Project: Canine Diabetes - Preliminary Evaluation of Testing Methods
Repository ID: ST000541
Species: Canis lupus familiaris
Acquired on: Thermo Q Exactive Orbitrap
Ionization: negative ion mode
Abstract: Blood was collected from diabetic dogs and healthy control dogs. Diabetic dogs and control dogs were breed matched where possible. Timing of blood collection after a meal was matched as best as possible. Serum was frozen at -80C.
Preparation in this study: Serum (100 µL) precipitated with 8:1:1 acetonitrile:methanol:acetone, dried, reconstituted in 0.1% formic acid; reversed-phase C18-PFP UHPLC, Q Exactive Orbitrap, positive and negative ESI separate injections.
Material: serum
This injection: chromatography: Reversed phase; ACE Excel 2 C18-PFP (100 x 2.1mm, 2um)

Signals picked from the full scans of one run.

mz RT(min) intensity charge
138.8905 13.45 8.2e4 -
136.8914 13.46 4.3e5 -
478.2939 13.46 1.8e5 1
658.3339 13.47 1.2e5 1
662.2766 13.47 1.0e5 1
580.3174 13.47 8.6e4 1
526.2936 13.49 1.2e5 1
174.8870 13.49 1.1e5 -
189.9314 13.49 1.9e5 -
218.8534 13.50 1.7e5 -
132.9002 13.50 8.6e4 -
159.9391 13.50 8.1e4 -
616.3247 13.50 7.2e4 1
212.9107 13.50 7.2e4 -
112.9986 13.50 1.1e5 -
256.8462 13.50 9.3e4 -
100.9607 13.52 1.8e5 -
295.2277 13.52 1.1e5 1
309.1739 13.53 1.3e5 1
676.3063 13.54 1.1e5 -
345.1322 13.54 8.3e4 -
772.4752 13.54 7.9e4 1
688.2612 13.54 1.7e5 -
269.1310 13.54 1.4e5 -
533.3023 13.54 1.1e5 1
598.2904 13.54 9.7e4 -
614.2661 13.55 1.5e5 -
203.9393 13.55 1.2e5 -
205.9372 13.55 9.7e4 -
681.2517 13.55 7.7e4 -
689.2675 13.55 7.0e4 -
686.2624 13.55 6.9e4 1
480.3043 13.55 3.8e5 1
130.9362 13.55 8.0e4 -
213.0152 13.55 7.3e4 -
532.2995 13.56 3.4e5 -
196.0251 13.56 8.5e4 -
690.2595 13.56 8.8e4 -
610.2679 13.56 7.6e4 -
614.3461 13.58 1.8e5 1
680.2485 13.58 1.1e5 -
99.9254 13.59 1.9e5 -
528.3100 13.59 1.7e5 1
295.2277 13.59 2.0e5 1
546.2814 13.63 7.7e4 1
578.2182 13.63 7.3e4 1
248.9603 13.65 1.1e5 -
102.9566 13.66 2.5e5 -
319.2276 13.68 2.5e5 1
119.9470 13.68 7.6e4 -
353.2003 13.68 8.4e4 -
92.0250 13.69 2.9e5 -
616.3618 13.69 2.0e5 1
116.9615 13.69 8.0e4 -
297.2433 13.69 5.0e5 1
528.3095 13.73 1.5e5 1
706.2640 13.74 9.0e4 1
634.3335 13.74 6.3e5 1
556.3174 13.74 4.5e5 1
312.1718 13.74 1.4e5 -
506.3205 13.74 1.3e5 1
714.2771 13.74 9.7e4 1
702.3220 13.74 8.4e4 1
92.0250 13.76 3.0e5 1
526.3512 13.79 2.2e5 1
319.2276 13.81 2.9e5 1
617.3653 13.82 2.1e5 1
616.3619 13.83 5.8e5 -
608.3579 13.85 1.5e5 -
104.9536 13.85 1.0e5 -
98.9389 13.86 1.4e5 -
99.9254 13.87 2.5e5 -
462.2992 13.87 7.5e4 1
90.9331 13.87 1.0e5 -
504.3095 13.89 7.1e4 -
165.0407 13.89 4.6e5 -
554.3457 13.91 2.0e5 1
145.9416 13.92 1.2e5 -
387.2151 13.92 2.2e5 1
112.9986 13.92 1.2e5 -
466.2932 13.95 1.2e5 1
498.9301 13.96 9.8e4 -
552.3667 13.97 2.5e5 1
88.9876 13.99 8.5e4 -
90.0093 13.99 7.3e4 -
592.3617 14.00 2.7e5 1
99.9254 14.01 2.6e5 -
146.9659 14.04 9.2e4 -
747.5660 14.05 1.4e5 -
116.9636 14.05 8.2e4 -
231.9315 14.07 3.7e5 -
187.9418 14.08 1.1e5 -
626.2763 14.08 1.1e5 1
622.3339 14.09 8.7e4 1
299.2590 14.12 1.4e5 1
90.9331 14.12 8.6e4 -
116.8947 14.12 1.1e5 -
96.9693 14.13 7.6e4 -
90.0094 14.13 1.1e5 -
120.9965 14.15 9.6e4 -
361.2051 14.15 1.3e5 1
116.8955 14.16 1.1e5 -
271.2278 14.19 7.4e4 1
98.9389 14.19 1.6e5 -
116.9623 14.19 1.1e5 -
214.8592 14.19 8.6e4 -
260.9160 14.23 1.6e5 -
182.9002 14.23 8.6e4 -
91.0297 14.23 1.0e5 -
299.2589 14.25 2.4e5 1
102.9329 14.25 1.8e5 -
92.0250 14.25 3.7e5 -
116.8956 14.27 1.1e5 -
480.3095 14.28 4.0e5 1
99.9254 14.28 2.8e5 -
138.8905 14.29 9.2e4 -
293.1789 14.29 2.1e5 -
137.8918 14.30 1.0e5 -
99.9254 14.31 2.9e5 -
184.9158 14.32 6.0e5 -
116.8954 14.32 1.2e5 -
185.9160 14.32 7.6e4 -
174.8635 14.33 9.6e4 -
299.2589 14.33 3.1e5 1
509.1240 14.33 1.1e5 -
112.9986 14.34 1.1e5 -
132.9003 14.34 1.5e5 -
326.1874 14.34 1.4e5 -
135.8947 14.36 3.2e5 -
90.0093 14.37 1.1e5 -
325.1841 14.37 6.0e5 -
92.0250 14.37 3.9e5 -
220.8489 14.38 1.1e5 -
116.8947 14.39 1.2e5 -
212.9107 14.39 1.1e5 -
256.8462 14.39 2.8e5 -
218.8533 14.39 3.1e5 -
235.1702 14.42 7.6e4 -
116.9639 14.43 9.3e4 -
640.2923 14.45 4.6e5 1
636.3493 14.45 2.9e5 1
558.3331 14.45 2.0e5 -
92.0250 14.45 4.7e5 -
560.3302 14.46 7.7e4 -
548.2966 14.47 1.5e5 -
580.2345 14.48 2.4e5 1
90.0093 14.49 1.3e5 -
927.5253 14.49 7.6e4 -
199.8508 14.52 1.2e5 -
99.9254 14.53 2.9e5 -
922.5787 14.53 7.3e4 -
155.8656 14.54 1.1e5 -
902.5227 14.54 7.4e4 1
926.5222 14.54 1.2e5 -
116.9632 14.55 1.2e5 -
98.9389 14.55 1.8e5 -
159.9391 14.55 1.6e5 -
167.8366 14.55 8.1e4 -
174.8870 14.56 1.6e5 -
169.8341 14.56 1.0e5 -
153.8685 14.56 1.6e5 -
161.9353 14.57 1.1e5 -
299.2589 14.57 6.3e5 1
102.9326 14.57 1.4e5 -
217.8537 14.58 1.8e5 -
160.9354 14.59 6.2e5 -
102.9326 14.59 1.3e5 -
116.8961 14.61 1.0e5 -
708.2802 14.62 1.6e5 -
116.9632 14.63 9.9e4 -
561.3333 14.63 8.1e4 -
638.3560 14.63 7.3e4 -
508.3351 14.64 3.1e5 1
196.0250 14.64 8.5e4 -
202.0733 14.64 7.2e4 -
157.0518 14.64 2.8e5 -
203.9393 14.64 2.7e5 -
205.9371 14.64 2.0e5 -
159.0675 14.64 1.9e5 -
171.0675 14.64 1.8e5 1
186.0784 14.64 1.5e5 -
194.9736 14.64 1.5e5 -
147.0675 14.64 1.4e5 -
172.0629 14.64 1.3e5 -
191.0573 14.64 1.3e5 -
162.0673 14.64 1.0e5 -
184.0628 14.64 9.5e4 -
198.0784 14.64 9.3e4 -
189.0780 14.64 8.2e4 -
187.0623 14.64 8.0e4 -
133.0407 14.64 7.6e4 -
173.0830 14.64 7.0e4 -
213.0151 14.64 8.4e4 -
638.2981 14.65 1.1e5 -
642.2961 14.65 2.7e5 -
637.3527 14.67 2.8e5 -
716.2920 14.67 1.5e5 -
740.2181 14.67 7.1e4 -
668.2882 14.67 8.2e4 -
704.3347 14.67 7.9e4 1
709.2838 14.67 8.8e4 -
626.3224 14.68 7.4e4 -
175.0624 14.69 1.4e5 -
150.0671 14.69 1.3e5 -
144.0566 14.69 7.9e4 -
155.0363 14.69 7.2e4 -
116.8944 14.71 1.2e5 -
299.2589 14.72 9.6e4 1
89.0240 14.73 9.6e4 -
464.3144 14.74 1.3e5 1
594.3776 14.74 1.3e5 -
102.9328 14.75 1.4e5 -
116.9617 14.75 1.3e5 -
160.0628 14.79 8.5e4 -
98.9389 14.80 1.9e5 -
239.0594 14.81 4.7e5 -
99.9254 14.81 3.0e5 -
240.0595 14.81 9.2e4 -
165.0407 14.82 1.3e5 -
345.1856 14.83 7.9e4 1
339.1995 14.85 1.7e5 -
155.0364 14.85 7.6e4 -
155.8656 14.88 1.1e5 -
153.8684 14.88 1.6e5 -
116.9621 14.88 1.4e5 -
636.3904 14.89 3.4e5 1
184.0628 14.91 8.5e4 -
113.0355 14.91 7.4e4 -
202.0733 14.91 7.1e4 -
99.9254 14.92 3.0e5 -
98.9389 14.92 1.9e5 -
199.8508 14.95 1.2e5 -
554.3827 14.96 8.7e4 -
90.0093 14.98 2.0e5 -
82.0293 14.98 1.0e5 -
80.0249 14.98 1.0e5 -
97.0405 14.98 9.9e4 -
93.0093 14.98 7.1e4 -
538.1272 15.01 6.9e4 -
98.9389 15.03 1.8e5 -
91.0297 15.03 1.9e5 -
98.9389 15.06 2.0e5 -
271.2277 15.08 1.5e5 1
297.2432 15.08 6.9e4 -
99.9254 15.10 3.0e5 -
98.9388 15.14 2.0e5 -
170.0473 15.15 7.5e4 -
141.0207 15.15 7.2e4 -
182.0472 15.15 6.9e4 -
187.0624 15.15 6.9e4 -
881.6109 15.16 1.1e5 -
99.9254 15.18 2.9e5 -
99.9254 15.20 2.8e5 -
509.1239 15.20 1.0e5 -
98.9389 15.21 1.9e5 -
582.3771 15.24 8.0e4 1
102.9325 15.26 1.6e5 -
882.6191 15.27 8.4e4 -
98.9388 15.29 1.9e5 -
99.9254 15.31 2.9e5 -
99.9253 15.32 3.0e5 -
141.0207 15.33 6.9e4 -
217.8537 15.33 2.4e5 -
666.3983 15.34 1.4e5 -
99.9254 15.35 3.1e5 -
102.9324 15.37 1.5e5 -
117.0603 15.38 7.4e4 -
98.9389 15.39 2.0e5 -
880.6076 15.39 1.9e5 -
116.9617 15.40 1.4e5 -
135.0677 15.42 8.1e4 -
108.0566 15.42 7.0e4 -
116.8966 15.42 1.1e5 -
676.4200 15.43 1.2e5 -
220.1467 15.43 9.8e4 -
144.0566 15.47 1.2e5 -
210.0784 15.47 7.5e4 -
146.0551 15.47 6.9e4 -
90.0093 15.48 2.8e5 -
82.0405 15.48 8.2e4 -
146.0723 15.49 7.0e4 -
99.9254 15.49 2.8e5 -
159.0675 15.53 2.7e5 1
177.0781 15.53 1.2e5 -
184.0628 15.53 1.2e5 -
187.0624 15.53 1.1e5 -
189.0781 15.53 1.0e5 -
202.0732 15.53 9.5e4 -
161.0831 15.53 9.5e4 -
169.0519 15.53 9.1e4 -
216.0889 15.53 8.2e4 -
141.0207 15.53 8.0e4 -
200.0940 15.53 7.6e4 -
214.0735 15.53 7.0e4 -
99.9254 15.55 2.9e5 -
98.9389 15.57 1.9e5 -
99.9253 15.57 2.8e5 -
170.0473 15.61 7.9e4 -
90.0093 15.62 2.4e5 -
927.5251 15.62 1.7e5 -
142.0409 15.62 1.2e5 -
102.9325 15.63 1.5e5 -
99.9254 15.64 2.9e5 -
926.5220 15.64 2.6e5 -
146.0723 15.65 8.3e4 -
210.0784 15.65 8.2e4 -
166.0621 15.65 7.0e4 -
928.5290 15.65 8.2e4 -
239.0594 15.66 5.2e5 -
313.0783 15.66 2.6e5 1
241.0563 15.66 7.3e4 -
240.0596 15.67 8.4e4 -
581.1404 15.67 8.3e4 1
116.9617 15.69 1.4e5 -
116.8948 15.70 1.5e5 -
90.0093 15.71 2.4e5 -
327.2327 15.73 5.8e5 1
99.9254 15.75 2.8e5 -
132.0567 15.76 5.4e5 -
110.0359 15.76 5.3e5 -
136.0515 15.76 4.5e5 -
117.0204 15.76 4.3e5 -
133.0520 15.76 3.9e5 1
134.0360 15.76 3.8e5 -
148.0516 15.76 3.5e5 1
121.0519 15.76 3.5e5 -
90.0093 15.76 2.7e5 -
159.0675 15.76 2.6e5 -
186.0784 15.76 2.4e5 -
91.0297 15.76 1.9e5 -
161.0466 15.76 1.6e5 -
144.0566 15.76 1.5e5 -
141.0207 15.76 1.5e5 -
120.0203 15.76 1.5e5 -
198.0783 15.76 1.4e5 -
184.0628 15.76 1.4e5 -
119.0248 15.76 1.3e5 -
170.0471 15.76 1.2e5 -
191.0573 15.76 1.2e5 -
189.0781 15.76 1.1e5 -
162.0673 15.76 1.1e5 -
173.0467 15.76 1.1e5 -
202.0733 15.76 1.1e5 -
135.0677 15.76 1.0e5 -
146.0360 15.76 9.7e4 -
132.0204 15.76 9.3e4 -
188.0577 15.76 8.8e4 -
147.0310 15.76 8.2e4 -
225.0890 15.76 8.1e4 -
156.0315 15.76 8.0e4 -
108.0566 15.76 8.0e4 -
216.0889 15.76 7.8e4 -
183.0676 15.76 7.8e4 -
182.0473 15.76 7.6e4 -
196.0627 15.76 7.5e4 -
174.0784 15.76 7.1e4 -
159.0310 15.76 6.9e4 -
156.0566 15.76 6.9e4 1
857.6048 15.77 1.5e5 -
102.9325 15.78 1.5e5 -
856.6001 15.81 4.9e5 -
112.9987 15.81 8.6e4 -
95.0248 15.82 1.2e5 -
146.0723 15.82 7.6e4 -
124.0516 15.82 4.4e5 -
118.0409 15.82 3.8e5 -
171.0675 15.82 2.7e5 -
147.0675 15.82 2.3e5 -
172.0629 15.82 2.2e5 -
123.0564 15.82 2.1e5 -
175.0624 15.82 1.9e5 -
134.0724 15.82 1.8e5 -
150.0671 15.82 1.7e5 -
138.0671 15.82 1.6e5 -
158.0471 15.82 1.5e5 -
155.0364 15.82 1.5e5 -
121.0406 15.82 1.4e5 -
164.0466 15.82 1.3e5 -
160.0628 15.82 1.2e5 -
187.0624 15.82 1.1e5 -
210.0785 15.82 1.0e5 -
170.0472 15.82 1.0e5 -
190.0734 15.82 9.7e4 -
140.0467 15.82 9.6e4 -
169.0519 15.82 9.3e4 -
213.0892 15.82 8.5e4 -
146.0361 15.82 8.3e4 -
141.0207 15.82 8.2e4 -
188.0576 15.82 7.9e4 -
147.0311 15.82 7.8e4 -
150.0308 15.82 7.6e4 -
182.0473 15.82 7.5e4 -
157.0518 15.84 4.4e5 1
125.0357 15.84 1.4e5 -
177.0782 15.84 1.2e5 -
160.0517 15.84 7.7e4 -
99.9254 15.92 2.9e5 -
183.0675 15.92 6.9e4 -
107.0442 15.93 5.1e5 -
99.9254 15.93 2.7e5 -
